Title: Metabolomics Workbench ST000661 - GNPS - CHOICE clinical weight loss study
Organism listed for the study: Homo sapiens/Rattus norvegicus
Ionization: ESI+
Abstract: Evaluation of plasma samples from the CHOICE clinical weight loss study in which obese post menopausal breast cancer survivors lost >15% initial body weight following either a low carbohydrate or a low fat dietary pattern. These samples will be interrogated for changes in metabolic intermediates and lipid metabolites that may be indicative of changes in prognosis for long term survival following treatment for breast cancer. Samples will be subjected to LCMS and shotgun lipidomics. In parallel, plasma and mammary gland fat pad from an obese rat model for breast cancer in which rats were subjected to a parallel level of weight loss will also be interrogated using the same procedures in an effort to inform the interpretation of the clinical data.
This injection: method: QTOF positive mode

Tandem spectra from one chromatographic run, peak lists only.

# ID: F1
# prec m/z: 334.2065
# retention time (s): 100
56.9694,"10"
119.0171,"11"
140.0715,"32"
146.8759,"56"
148.8893,"101"
232.9845,"319"
250.9953,"11"
293.0035,"277"
293.1816,"1000"
311.0190,"52"
311.1894,"155"
334.2024,"37"

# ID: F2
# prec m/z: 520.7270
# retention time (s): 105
86.1086,"60"
104.1074,"177"
104.1165,"22"
105.1084,"67"
115.0455,"70"
121.1034,"48"
125.0017,"218"
184.0736,"664"
460.2581,"140"
461.2466,"226"
461.2663,"140"
484.3831,"143"
502.3286,"146"
502.4021,"1000"

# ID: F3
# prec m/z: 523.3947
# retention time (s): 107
86.0982,"45"
104.1080,"247"
105.1109,"62"
125.0000,"69"
166.0634,"23"
184.0737,"1000"
185.0769,"284"
258.1095,"24"
340.2939,"54"
446.2748,"30"
505.3514,"472"
521.7084,"49"

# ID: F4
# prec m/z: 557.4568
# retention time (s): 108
81.0661,"8"
95.0902,"25"
107.0868,"9"
135.1160,"20"
146.1231,"10"
195.0313,"24"
223.1698,"13"
497.1825,"85"
522.4275,"386"
540.4207,"20"
557.4590,"1000"

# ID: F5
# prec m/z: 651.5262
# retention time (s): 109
59.0648,"107"
59.0731,"17"
184.0766,"90"
195.0367,"31"
457.3253,"283"
651.5353,"1000"

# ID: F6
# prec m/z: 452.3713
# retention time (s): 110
59.0651,"45"
85.0358,"13"
95.0875,"21"
109.1016,"25"
177.1620,"10"
183.0408,"79"
209.1821,"11"
229.0070,"44"
275.2433,"24"
279.2325,"109"
389.3409,"270"
399.3329,"203"
417.2440,"45"
417.3320,"267"
435.1690,"346"
452.3732,"1000"

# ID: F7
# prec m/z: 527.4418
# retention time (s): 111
59.0610,"288"
59.0738,"36"
104.1055,"121"
125.0003,"53"
160.0171,"90"
184.0719,"102"
184.0872,"32"
185.0742,"32"
195.0418,"165"
333.2733,"86"
339.2992,"131"
385.1751,"140"
424.2636,"342"
468.2872,"1000"
471.1903,"514"
486.2975,"705"
509.3825,"53"
510.4082,"161"

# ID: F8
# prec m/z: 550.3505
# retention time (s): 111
59.0634,"272"
59.0701,"37"
59.0776,"53"
86.0976,"29"
165.0293,"22"
184.0730,"658"
228.9977,"155"
435.1767,"372"
490.1298,"95"
491.2344,"19"
548.5578,"20"
550.3560,"1000"

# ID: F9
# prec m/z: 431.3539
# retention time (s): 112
116.9674,"233"
134.9794,"56"
152.9881,"16"
195.0349,"696"
217.0171,"27"
237.0828,"1000"
237.1071,"25"
237.1223,"13"
263.1202,"13"
359.1924,"25"
413.3407,"141"
431.3487,"141"

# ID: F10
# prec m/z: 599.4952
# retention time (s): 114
59.0630,"14"
319.1951,"1000"
337.2072,"68"
526.2964,"14"
599.4875,"277"

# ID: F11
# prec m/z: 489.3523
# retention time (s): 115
195.0349,"22"
232.9830,"32"
237.1494,"16"
294.9986,"176"
321.2495,"151"
429.3377,"22"
430.3043,"44"
489.3572,"1000"

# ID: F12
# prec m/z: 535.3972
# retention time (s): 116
86.0944,"41"
104.1088,"382"
152.9913,"109"
162.9464,"126"
255.1579,"298"
475.2715,"143"
476.2796,"957"
504.3375,"148"
504.3594,"74"
517.3412,"50"
522.3651,"50"
535.3955,"1000"

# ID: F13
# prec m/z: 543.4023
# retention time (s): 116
280.9994,"317"
487.1507,"529"
487.1737,"130"
507.2521,"136"
525.3903,"46"
543.4006,"1000"

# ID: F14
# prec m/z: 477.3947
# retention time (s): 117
195.0356,"183"
195.0415,"456"
319.1950,"934"
435.1620,"409"
435.1870,"273"
459.3888,"981"
477.3987,"1000"

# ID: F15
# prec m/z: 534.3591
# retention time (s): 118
104.1083,"127"
105.1160,"102"
146.9823,"129"
327.2847,"84"
419.1901,"54"
473.2462,"58"
473.2632,"303"
474.2687,"514"
475.2717,"1000"

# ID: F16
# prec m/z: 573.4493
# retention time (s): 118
116.9709,"28"
184.0705,"18"
195.0337,"230"
232.9826,"155"
279.2355,"65"
319.1910,"92"
337.2008,"71"
513.2231,"1000"
513.2599,"176"
513.3215,"117"
513.3717,"117"
537.4297,"60"
555.4424,"152"

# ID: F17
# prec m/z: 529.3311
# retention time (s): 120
60.0825,"9"
86.0958,"23"
104.1086,"157"
125.0014,"94"
162.9449,"46"
166.0575,"16"
166.0630,"35"
184.0723,"389"
192.9518,"25"
260.9226,"20"
319.9814,"22"
327.2900,"59"
327.2975,"22"
335.1386,"106"
445.2075,"64"
473.1204,"40"
489.2241,"27"
492.2890,"40"
492.3459,"247"
499.7874,"68"
499.8426,"27"
529.3333,"1000"

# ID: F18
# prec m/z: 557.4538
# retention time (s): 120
173.1301,"144"
487.3788,"966"
497.2457,"244"
521.4537,"1000"
522.4253,"751"
539.4567,"762"

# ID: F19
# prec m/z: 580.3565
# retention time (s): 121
86.0997,"10"
125.0078,"18"
166.0588,"14"
184.0735,"399"
355.2307,"30"
386.2250,"11"
520.3140,"25"
522.3575,"140"
580.3638,"1000"

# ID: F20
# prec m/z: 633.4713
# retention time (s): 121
104.1146,"215"
195.0351,"294"
253.0938,"191"
267.0961,"49"
299.1389,"1000"
327.1375,"82"
353.2315,"57"
427.1535,"591"
429.1714,"686"
433.2122,"282"
536.3373,"279"
573.3423,"72"
615.2676,"299"
615.4377,"597"
616.1725,"75"

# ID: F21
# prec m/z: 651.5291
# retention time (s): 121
59.0642,"172"
104.1091,"53"
125.0047,"9"
184.0750,"169"
184.0929,"44"
185.0650,"33"
219.1754,"239"
595.2533,"77"
595.2800,"211"
633.5135,"20"
634.4050,"162"
649.4698,"92"
651.5314,"1000"

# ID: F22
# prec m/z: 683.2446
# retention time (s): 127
116.9681,"119"
134.9789,"23"
152.9890,"10"
195.0361,"1000"
683.2479,"671"

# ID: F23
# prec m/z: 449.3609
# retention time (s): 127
116.9641,"99"
195.0363,"348"
255.1277,"110"
319.2640,"123"
385.3733,"180"
403.3508,"184"
403.3678,"46"
413.3326,"70"
413.3481,"187"
431.0241,"95"
449.3585,"1000"

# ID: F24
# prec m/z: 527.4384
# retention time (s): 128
59.0629,"242"
184.0720,"364"
184.0795,"268"
185.0746,"358"
186.0764,"282"
187.0828,"231"
195.0343,"118"
333.1640,"51"
454.1324,"361"
457.1699,"221"
467.1612,"122"
467.2283,"244"
471.1080,"1000"
486.2887,"207"
486.3070,"187"
510.1881,"382"

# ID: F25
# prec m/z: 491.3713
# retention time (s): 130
57.0731,"28"
147.0183,"45"
148.0258,"79"
175.0173,"61"
195.0364,"39"
211.1319,"106"
239.1520,"43"
245.9977,"15"
256.9854,"15"
303.2259,"48"
315.2563,"16"
321.0302,"91"
322.0299,"133"
322.0430,"33"
323.0332,"264"
377.0915,"167"
378.0736,"18"
378.1018,"338"
379.0945,"592"
431.0001,"38"
431.1743,"19"
431.3472,"19"
434.1603,"116"
435.1625,"225"
435.1863,"39"
473.3565,"20"
491.3692,"1000"

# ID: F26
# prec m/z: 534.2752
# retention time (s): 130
129.0108,"28"
223.0456,"12"
244.9963,"117"
279.1149,"42"
321.0304,"134"
377.0936,"232"
433.1553,"1000"
433.1853,"33"
489.2020,"74"
534.2784,"461"

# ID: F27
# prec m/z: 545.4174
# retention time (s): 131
59.0656,"28"
59.0733,"44"
351.2285,"135"
486.2756,"95"
504.1980,"252"
527.4135,"44"
545.4216,"1000"

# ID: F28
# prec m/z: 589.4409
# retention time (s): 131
100.1137,"16"
101.0746,"6"
140.9897,"16"
201.0467,"103"
309.2007,"23"
321.2341,"23"
337.2327,"45"
395.0742,"139"
434.1569,"82"
529.3038,"53"
571.1604,"31"
589.4406,"1000"

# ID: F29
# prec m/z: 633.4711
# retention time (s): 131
59.0663,"113"
195.0370,"53"
299.1353,"377"
299.1675,"65"
305.1807,"66"
339.2498,"52"
349.2065,"71"
429.1683,"176"
498.1502,"84"
555.1529,"89"
573.2609,"68"
573.4135,"1000"
615.4301,"328"
631.4501,"95"

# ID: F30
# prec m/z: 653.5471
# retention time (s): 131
59.0636,"123"
184.0736,"44"
295.2020,"38"
296.1941,"9"
459.3385,"35"
459.3622,"18"
552.4375,"26"
593.2115,"52"
609.4117,"7"
653.5478,"1000"

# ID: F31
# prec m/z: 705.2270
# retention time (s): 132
217.0167,"380"
448.9944,"117"
455.1348,"201"
511.2030,"825"
705.2262,"1000"

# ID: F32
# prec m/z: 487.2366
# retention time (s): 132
146.8720,"85"
146.8799,"24"
151.0503,"19"
232.9843,"263"
235.1057,"30"
235.1186,"48"
281.0625,"39"
324.9083,"268"
426.6928,"16"
427.0128,"1000"
427.0469,"16"
427.0615,"32"
445.0192,"49"
487.2372,"215"

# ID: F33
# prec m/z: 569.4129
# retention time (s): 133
125.0034,"5"
184.0773,"19"
279.2363,"21"
468.1712,"10"
509.2903,"125"
509.3239,"32"
511.2029,"29"
511.3703,"21"
516.4773,"22"
569.4179,"1000"

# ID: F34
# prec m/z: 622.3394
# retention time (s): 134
104.1091,"53"
162.9478,"37"
184.0714,"15"
232.9870,"6"
282.0436,"7"
323.2242,"26"
325.9157,"8"
427.0082,"44"
427.0338,"13"
428.0154,"59"
443.2258,"13"
447.2177,"31"
447.2409,"22"
459.2151,"43"
477.2202,"45"
503.2320,"45"
506.2944,"109"
562.1538,"15"
562.3247,"132"
604.0341,"78"
620.3162,"21"
622.3433,"1000"

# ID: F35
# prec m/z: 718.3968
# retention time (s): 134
184.0724,"357"
506.3626,"35"
524.3724,"1000"
524.4166,"10"
655.4213,"17"
659.3182,"28"
718.4025,"258"

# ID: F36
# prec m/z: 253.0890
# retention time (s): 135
59.0641,"338"
59.0876,"11"
88.9369,"42"
92.9364,"12"
110.9397,"10"
114.9557,"38"
116.9686,"746"
134.9785,"57"
152.9915,"12"
177.0319,"16"
195.0357,"1000"
253.0883,"119"

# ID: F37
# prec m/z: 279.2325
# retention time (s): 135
65.0389,"25"
67.0557,"58"
81.0713,"51"
93.0706,"16"
95.0865,"20"
98.9761,"57"
109.0998,"22"
121.0290,"49"
128.0622,"14"
131.0854,"14"
137.1328,"39"
149.0230,"1000"
149.1397,"15"
151.0112,"15"
158.9953,"44"
159.0341,"65"
161.1297,"10"
171.0417,"22"
173.0585,"22"
177.1595,"11"
183.0354,"22"
201.0462,"242"
205.0878,"56"
219.0205,"46"
223.1756,"37"
223.1845,"18"
261.2291,"20"
279.2325,"352"

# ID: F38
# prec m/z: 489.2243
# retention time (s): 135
117.0105,"17"
146.8755,"114"
148.8875,"165"
232.9823,"468"
250.9907,"146"
294.9908,"174"
295.0041,"59"
295.1928,"119"
321.0355,"41"
377.0907,"89"
387.1169,"53"
433.1594,"48"
489.2257,"1000"

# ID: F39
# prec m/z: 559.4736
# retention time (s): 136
59.0665,"18"
91.0566,"7"
133.1002,"9"
135.1160,"18"
161.1467,"15"
163.1468,"10"
259.2458,"12"
263.1637,"6"
281.2398,"19"
319.2215,"52"
337.2156,"21"
375.3314,"15"
417.3644,"8"
439.2166,"41"
447.3542,"8"
500.2931,"17"
506.4276,"48"
523.4323,"57"
541.4369,"9"
541.4662,"85"
542.4467,"18"
557.7131,"27"
559.4736,"1000"

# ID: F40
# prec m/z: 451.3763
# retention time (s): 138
59.0660,"1000"
195.0394,"199"
232.9861,"109"
279.2671,"238"
291.2298,"121"
415.3564,"570"
415.3703,"290"
433.3563,"444"
433.3712,"444"
